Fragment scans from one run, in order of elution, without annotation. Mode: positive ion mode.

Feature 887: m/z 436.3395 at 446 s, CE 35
<peak_mz>391.050 279.104 167.088 419.299</peak_mz>
<RelativeIntensity>1.000 0.068 0.050 0.039</RelativeIntensity>

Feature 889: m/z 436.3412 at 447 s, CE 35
<peak_mz>391.111 149.949 396.916 339.983</peak_mz>
<RelativeIntensity>1.000 0.051 0.046 0.029</RelativeIntensity>

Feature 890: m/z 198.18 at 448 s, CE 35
<peak_mz>163.071 155.974 121.010 180.073 156.934 106.960 96.982 95.101 92.956 128.105 84.990 79.051 90.975 99.999 85.948</peak_mz>
<RelativeIntensity>1.000 0.767 0.756 0.750 0.689 0.584 0.559 0.315 0.312 0.194 0.133 0.116 0.078 0.073 0.049</RelativeIntensity>

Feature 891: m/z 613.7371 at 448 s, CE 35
<peak_mz>596.035 555.624 334.816</peak_mz>
<RelativeIntensity>1.000 0.540 0.131</RelativeIntensity>

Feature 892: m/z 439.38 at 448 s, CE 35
<peak_mz>211.066 398.215 155.054 394.233 380.119 395.672 239.299 421.888 221.083</peak_mz>
<RelativeIntensity>1.000 0.731 0.580 0.524 0.381 0.345 0.270 0.188 0.141</RelativeIntensity>

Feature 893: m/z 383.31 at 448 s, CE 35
<peak_mz>239.118 346.713 365.005 123.067 149.096 322.135 252.067 111.072 136.877</peak_mz>
<RelativeIntensity>1.000 0.675 0.363 0.238 0.162 0.159 0.132 0.125 0.089</RelativeIntensity>

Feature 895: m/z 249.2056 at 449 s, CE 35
<peak_mz>172.939 114.873 100.893 231.118 158.840 203.067 174.843</peak_mz>
<RelativeIntensity>1.000 0.236 0.075 0.075 0.064 0.054 0.043</RelativeIntensity>

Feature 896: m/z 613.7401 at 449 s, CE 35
<peak_mz>572.315 555.835 596.087 546.561 611.794 572.950 385.999 555.185 487.676</peak_mz>
<RelativeIntensity>1.000 0.669 0.609 0.465 0.419 0.304 0.238 0.202 0.155</RelativeIntensity>

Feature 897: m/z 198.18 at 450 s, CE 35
<peak_mz>180.085 96.938 100.062 128.125 121.110 92.988 86.013 106.943 113.976 80.885 82.901 138.905 181.169 108.969 68.944 94.906 163.093 157.069 110.915 84.928 170.215 155.880</peak_mz>
<RelativeIntensity>1.000 0.893 0.627 0.458 0.439 0.396 0.389 0.386 0.379 0.338 0.311 0.297 0.291 0.288 0.282 0.271 0.236 0.232 0.223 0.202 0.184 0.173</RelativeIntensity>

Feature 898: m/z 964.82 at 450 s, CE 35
<peak_mz>938.359 884.084 949.538</peak_mz>
<RelativeIntensity>1.000 0.305 0.105</RelativeIntensity>

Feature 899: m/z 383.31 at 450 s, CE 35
<peak_mz>239.175 210.765 165.353 126.756 341.971 276.354</peak_mz>
<RelativeIntensity>1.000 0.563 0.475 0.434 0.219 0.190</RelativeIntensity>

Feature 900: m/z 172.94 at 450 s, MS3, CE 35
<peak_mz>116.905 115.018</peak_mz>
<RelativeIntensity>1.000 0.826</RelativeIntensity>

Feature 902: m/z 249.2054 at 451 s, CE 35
<peak_mz>172.986 231.006 220.954 203.184 100.853 192.981 158.920 133.124</peak_mz>
<RelativeIntensity>1.000 0.086 0.067 0.054 0.048 0.035 0.030 0.021</RelativeIntensity>

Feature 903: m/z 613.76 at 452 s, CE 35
<peak_mz>358.363 357.002 268.026 555.062</peak_mz>
<RelativeIntensity>1.000 0.894 0.525 0.423</RelativeIntensity>

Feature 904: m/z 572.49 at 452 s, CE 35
<peak_mz>451.868 483.863 530.761 553.829 481.967 529.909 526.023 545.975 542.750 526.789 281.170 300.257</peak_mz>
<RelativeIntensity>1.000 0.537 0.505 0.447 0.238 0.168 0.158 0.139 0.137 0.127 0.117 0.097</RelativeIntensity>

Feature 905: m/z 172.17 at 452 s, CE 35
<peak_mz>130.879 126.093 153.999 143.886</peak_mz>
<RelativeIntensity>1.000 0.386 0.249 0.139</RelativeIntensity>

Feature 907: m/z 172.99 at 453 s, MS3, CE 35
<peak_mz>114.742 116.626</peak_mz>
<RelativeIntensity>1.000 0.711</RelativeIntensity>

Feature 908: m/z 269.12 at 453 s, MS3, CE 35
<peak_mz>213.163 212.144 253.244 252.374</peak_mz>
<RelativeIntensity>1.000 0.313 0.051 0.040</RelativeIntensity>

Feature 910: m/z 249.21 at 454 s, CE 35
<peak_mz>173.006 193.237 175.020 205.026 221.028 114.914 230.881 100.915</peak_mz>
<RelativeIntensity>1.000 0.108 0.093 0.081 0.077 0.061 0.059 0.043</RelativeIntensity>

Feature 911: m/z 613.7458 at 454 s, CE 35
<peak_mz>271.334 357.235 567.471</peak_mz>
<RelativeIntensity>1.000 0.758 0.603</RelativeIntensity>

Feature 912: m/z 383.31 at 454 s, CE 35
<peak_mz>210.834 239.119 303.258</peak_mz>
<RelativeIntensity>1.000 0.552 0.348</RelativeIntensity>

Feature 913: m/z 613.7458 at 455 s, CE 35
<peak_mz>577.238 543.515 358.561</peak_mz>
<RelativeIntensity>1.000 0.724 0.514</RelativeIntensity>

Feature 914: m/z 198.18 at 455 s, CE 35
<peak_mz>180.122 157.010 96.962 155.981 81.058 82.989 68.991 124.959 121.040 135.134 94.876 128.140 86.036 114.039 139.171 98.871 137.068 111.027 152.158 71.915 124.034 93.071</peak_mz>
<RelativeIntensity>1.000 0.912 0.794 0.648 0.598 0.578 0.508 0.470 0.458 0.452 0.420 0.406 0.365 0.246 0.220 0.211 0.191 0.183 0.171 0.137 0.121 0.117</RelativeIntensity>

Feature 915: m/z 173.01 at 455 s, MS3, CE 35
<peak_mz>116.849 114.613 59.075</peak_mz>
<RelativeIntensity>1.000 0.905 0.124</RelativeIntensity>

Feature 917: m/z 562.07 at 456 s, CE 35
<peak_mz>482.819 474.874</peak_mz>
<RelativeIntensity>1.000 0.432</RelativeIntensity>

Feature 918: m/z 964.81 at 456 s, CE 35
<peak_mz>914.715 750.605</peak_mz>
<RelativeIntensity>1.000 0.874</RelativeIntensity>

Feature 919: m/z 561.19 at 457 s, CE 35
<peak_mz>519.945 531.978 475.217 543.119 466.893 445.799</peak_mz>
<RelativeIntensity>1.000 0.708 0.225 0.224 0.152 0.093</RelativeIntensity>

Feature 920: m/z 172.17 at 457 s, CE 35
<peak_mz>130.854 154.103 125.987 155.086 143.951 113.981</peak_mz>
<RelativeIntensity>1.000 0.446 0.375 0.152 0.037 0.027</RelativeIntensity>

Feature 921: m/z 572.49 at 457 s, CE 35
<peak_mz>463.711 438.204 531.641 327.309 383.326</peak_mz>
<RelativeIntensity>1.000 0.966 0.460 0.415 0.337</RelativeIntensity>

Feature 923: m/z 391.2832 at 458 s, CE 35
<peak_mz>279.890 149.057 167.061 149.863 278.799 350.714 261.708 374.246 346.394 201.162 287.196 270.032 332.161</peak_mz>
<RelativeIntensity>1.000 0.938 0.490 0.450 0.396 0.319 0.275 0.199 0.087 0.070 0.053 0.036 0.030</RelativeIntensity>

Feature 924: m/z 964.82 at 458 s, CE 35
<peak_mz>380.357 679.683</peak_mz>
<RelativeIntensity>1.000 0.681</RelativeIntensity>

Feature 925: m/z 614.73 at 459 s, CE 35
<peak_mz>548.847 575.000 596.196 461.704</peak_mz>
<RelativeIntensity>1.000 0.490 0.088 0.025</RelativeIntensity>

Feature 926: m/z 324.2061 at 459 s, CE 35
<peak_mz>269.270 268.178 270.946</peak_mz>
<RelativeIntensity>1.000 0.258 0.030</RelativeIntensity>

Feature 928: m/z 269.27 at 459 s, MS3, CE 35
<peak_mz>213.180 212.038 252.979</peak_mz>
<RelativeIntensity>1.000 0.496 0.051</RelativeIntensity>

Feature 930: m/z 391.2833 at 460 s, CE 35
<peak_mz>350.816 260.877 320.089 150.018 280.093 279.110 148.986 292.307</peak_mz>
<RelativeIntensity>1.000 0.605 0.534 0.500 0.235 0.229 0.222 0.129</RelativeIntensity>

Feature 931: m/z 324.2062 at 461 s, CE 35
<peak_mz>269.167 268.161 212.080 213.264 307.010</peak_mz>
<RelativeIntensity>1.000 0.183 0.037 0.033 0.030</RelativeIntensity>

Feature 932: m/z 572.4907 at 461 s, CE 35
<peak_mz>318.338 354.957 542.083 527.995 533.871 519.519 299.311 245.855 398.435 553.802 432.998</peak_mz>
<RelativeIntensity>1.000 0.826 0.620 0.458 0.362 0.339 0.296 0.282 0.195 0.195 0.109</RelativeIntensity>

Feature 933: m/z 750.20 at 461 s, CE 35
<peak_mz>731.699 678.698 690.631 239.218 571.476 729.818 703.635</peak_mz>
<RelativeIntensity>1.000 0.469 0.426 0.306 0.229 0.227 0.190</RelativeIntensity>

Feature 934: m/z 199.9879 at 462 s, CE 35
<peak_mz>159.007 108.158 126.537 154.260</peak_mz>
<RelativeIntensity>1.000 0.226 0.197 0.183</RelativeIntensity>

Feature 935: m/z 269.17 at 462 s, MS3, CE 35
<peak_mz>213.126 212.179 253.219 121.141</peak_mz>
<RelativeIntensity>1.000 0.375 0.167 0.027</RelativeIntensity>

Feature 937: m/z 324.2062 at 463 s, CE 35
<peak_mz>268.232 212.084</peak_mz>
<RelativeIntensity>1.000 0.032</RelativeIntensity>

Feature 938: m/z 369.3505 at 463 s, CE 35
<peak_mz>243.145 257.167 215.115 233.244 188.951 203.251 328.043 287.335 259.158 327.252 161.111 313.380 273.303 219.184 247.306 175.145 285.294 147.035 149.096 229.070 205.176 164.907</peak_mz>
<RelativeIntensity>1.000 0.760 0.681 0.579 0.478 0.424 0.422 0.404 0.400 0.373 0.369 0.365 0.360 0.343 0.335 0.258 0.258 0.250 0.211 0.210 0.182 0.177</RelativeIntensity>

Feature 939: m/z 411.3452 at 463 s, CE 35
<peak_mz>238.928 155.189 126.836 396.323 351.909 393.925 369.748</peak_mz>
<RelativeIntensity>1.000 0.233 0.229 0.203 0.120 0.104 0.096</RelativeIntensity>

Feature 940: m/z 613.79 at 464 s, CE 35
<peak_mz>304.184 499.273 572.881 557.960 575.748 577.969 603.971 515.942 489.899 596.030</peak_mz>
<RelativeIntensity>1.000 0.478 0.321 0.288 0.218 0.167 0.154 0.085 0.073 0.072</RelativeIntensity>

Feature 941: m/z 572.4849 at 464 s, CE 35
<peak_mz>411.370 466.472 450.020 410.295 413.216 328.271 563.447 507.744 525.680</peak_mz>
<RelativeIntensity>1.000 0.912 0.621 0.378 0.364 0.282 0.242 0.215 0.187</RelativeIntensity>

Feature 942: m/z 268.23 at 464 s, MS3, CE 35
<peak_mz>212.074 252.160</peak_mz>
<RelativeIntensity>1.000 0.065</RelativeIntensity>

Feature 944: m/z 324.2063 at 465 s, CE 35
<peak_mz>268.242 212.119</peak_mz>
<RelativeIntensity>1.000 0.021</RelativeIntensity>

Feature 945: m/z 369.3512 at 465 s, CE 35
<peak_mz>259.269 215.091 163.001 203.135 246.988 122.920 205.198 243.205 273.238 327.217 135.027 136.944 178.813 97.088 191.239 189.231 159.175 351.027 277.759 352.765 281.954 165.015</peak_mz>
<RelativeIntensity>1.000 0.960 0.723 0.674 0.585 0.572 0.531 0.509 0.455 0.431 0.417 0.344 0.297 0.293 0.254 0.239 0.213 0.202 0.181 0.173 0.165 0.158</RelativeIntensity>

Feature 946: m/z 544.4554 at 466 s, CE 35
<peak_mz>271.212 299.266 411.304 327.090 438.900 526.214 527.078 521.032 415.260 498.680 464.227</peak_mz>
<RelativeIntensity>1.000 0.862 0.859 0.218 0.188 0.072 0.067 0.055 0.052 0.050 0.027</RelativeIntensity>

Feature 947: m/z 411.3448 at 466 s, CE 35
<peak_mz>155.191 239.205 122.979 369.257 370.113 393.055 390.741 395.656 351.405 136.843 200.127 220.926</peak_mz>
<RelativeIntensity>1.000 0.773 0.565 0.427 0.263 0.257 0.255 0.234 0.169 0.138 0.098 0.083</RelativeIntensity>

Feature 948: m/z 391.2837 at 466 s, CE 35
<peak_mz>166.837 136.046 279.179 373.789</peak_mz>
<RelativeIntensity>1.000 0.480 0.285 0.247</RelativeIntensity>

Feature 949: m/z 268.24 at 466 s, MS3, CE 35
<peak_mz>212.120 252.189</peak_mz>
<RelativeIntensity>1.000 0.054</RelativeIntensity>

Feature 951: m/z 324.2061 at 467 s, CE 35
<peak_mz>268.194 212.181</peak_mz>
<RelativeIntensity>1.000 0.023</RelativeIntensity>

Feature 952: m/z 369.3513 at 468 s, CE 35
<peak_mz>243.208 259.290 161.016 287.257 327.389 201.257 359.665 179.043 189.151 233.051 328.241 135.080 217.277 271.197 219.231 341.195 205.063 175.028 124.913 324.197 147.139 303.719</peak_mz>
<RelativeIntensity>1.000 0.846 0.837 0.826 0.768 0.728 0.707 0.686 0.638 0.637 0.620 0.607 0.487 0.465 0.441 0.437 0.417 0.382 0.287 0.284 0.253 0.249</RelativeIntensity>

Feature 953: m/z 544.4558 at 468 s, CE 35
<peak_mz>271.068 383.335 327.261 411.470 299.251 527.093 243.197 497.778 502.699 523.382 498.928</peak_mz>
<RelativeIntensity>1.000 0.621 0.602 0.575 0.530 0.358 0.116 0.095 0.087 0.078 0.057</RelativeIntensity>

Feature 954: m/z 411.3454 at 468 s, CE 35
<peak_mz>367.363 183.156 383.816 365.151 155.072 239.120</peak_mz>
<RelativeIntensity>1.000 0.774 0.656 0.602 0.472 0.359</RelativeIntensity>

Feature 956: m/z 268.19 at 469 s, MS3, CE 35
<peak_mz>212.027 252.205</peak_mz>
<RelativeIntensity>1.000 0.026</RelativeIntensity>

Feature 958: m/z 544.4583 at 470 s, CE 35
<peak_mz>439.395 271.236 411.473 299.193 383.448 544.466 498.267 523.713 301.225 529.900 499.230 410.352</peak_mz>
<RelativeIntensity>1.000 0.503 0.300 0.275 0.190 0.183 0.065 0.063 0.046 0.045 0.045 0.027</RelativeIntensity>

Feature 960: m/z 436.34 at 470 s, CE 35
<peak_mz>391.078 365.219</peak_mz>
<RelativeIntensity>1.000 0.021</RelativeIntensity>

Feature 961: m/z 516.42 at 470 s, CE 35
<peak_mz>411.349 271.299 243.202 327.328 355.370 215.178 462.928 299.323 498.061 480.892</peak_mz>
<RelativeIntensity>1.000 0.502 0.376 0.357 0.320 0.225 0.184 0.175 0.153 0.108</RelativeIntensity>

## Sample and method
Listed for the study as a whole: food metagenome, blank sample
MS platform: LTQ-FT (Thermo Fisher Scientific)
Sample: food: Cheese (Parmesan); organism: food metagenome
Title: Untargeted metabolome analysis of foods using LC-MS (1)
